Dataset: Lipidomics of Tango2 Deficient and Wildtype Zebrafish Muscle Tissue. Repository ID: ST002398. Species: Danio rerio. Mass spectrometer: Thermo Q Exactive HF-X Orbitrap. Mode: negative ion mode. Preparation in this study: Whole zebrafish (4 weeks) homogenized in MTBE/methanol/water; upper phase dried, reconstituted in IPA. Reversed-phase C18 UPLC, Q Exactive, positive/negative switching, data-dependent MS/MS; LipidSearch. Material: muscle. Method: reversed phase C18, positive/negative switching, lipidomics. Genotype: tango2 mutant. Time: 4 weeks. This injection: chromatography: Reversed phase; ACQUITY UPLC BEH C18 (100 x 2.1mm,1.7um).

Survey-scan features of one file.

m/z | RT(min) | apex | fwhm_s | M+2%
783.519 | 7.15 | 1.0e6 | 13 | -
810.538 | 7.15 | 3.9e5 | 7 | -
327.291 | 7.15 | 2.8e5 | 7 | -
558.039 | 7.17 | 2.7e5 | 15 | -
834.488 | 7.19 | 3.8e5 | 7 | -
703.473 | 7.19 | 3.3e5 | 19 | -
245.079 | 7.19 | 2.7e5 | 28 | -
784.494 | 7.22 | 4.0e6 | 9 | 14
263.890 | 7.22 | 2.9e5 | 49 | -
361.009 | 7.22 | 2.7e5 | 43 | -
341.003 | 7.24 | 3.3e5 | 15 | -
491.049 | 7.26 | 2.7e5 | 31 | -
834.555 | 7.28 | 2.8e6 | 13 | 19
465.432 | 7.28 | 2.5e6 | 17 | -
1664.075 | 7.31 | 1.3e6 | 5 | -
821.591 | 7.31 | 1.2e6 | 7 | -
960.429 | 7.31 | 1.1e6 | 9 | -
218.868 | 7.31 | 1.1e6 | 19 | -
849.579 | 7.31 | 1.1e6 | 9 | -
863.553 | 7.31 | 9.5e5 | 22 | -
882.543 | 7.31 | 9.3e5 | 9 | -
938.494 | 7.31 | 8.4e5 | 8 | -
857.522 | 7.31 | 7.0e5 | 11 | -
832.517 | 7.31 | 6.2e5 | 15 | -
504.119 | 7.31 | 5.0e5 | 11 | -
669.052 | 7.31 | 4.8e5 | 15 | -
861.614 | 7.31 | 3.5e5 | 45 | -
1028.346 | 7.33 | 5.0e6 | 5 | 54
1026.348 | 7.33 | 4.3e6 | 5 | -
990.371 | 7.33 | 2.5e6 | 5 | 74
1733.019 | 7.33 | 2.0e6 | 4 | -
855.526 | 7.33 | 1.6e6 | 7 | -
954.394 | 7.33 | 1.5e6 | 7 | 35
1618.115 | 7.33 | 1.5e6 | 7 | 79
933.492 | 7.33 | 1.4e6 | 9 | -
965.431 | 7.33 | 1.3e6 | 5 | -
917.521 | 7.33 | 1.0e6 | 8 | -
1686.063 | 7.33 | 1.0e6 | 7 | -
964.425 | 7.33 | 1.0e6 | 8 | -
797.158 | 7.33 | 5.0e5 | 8 | -
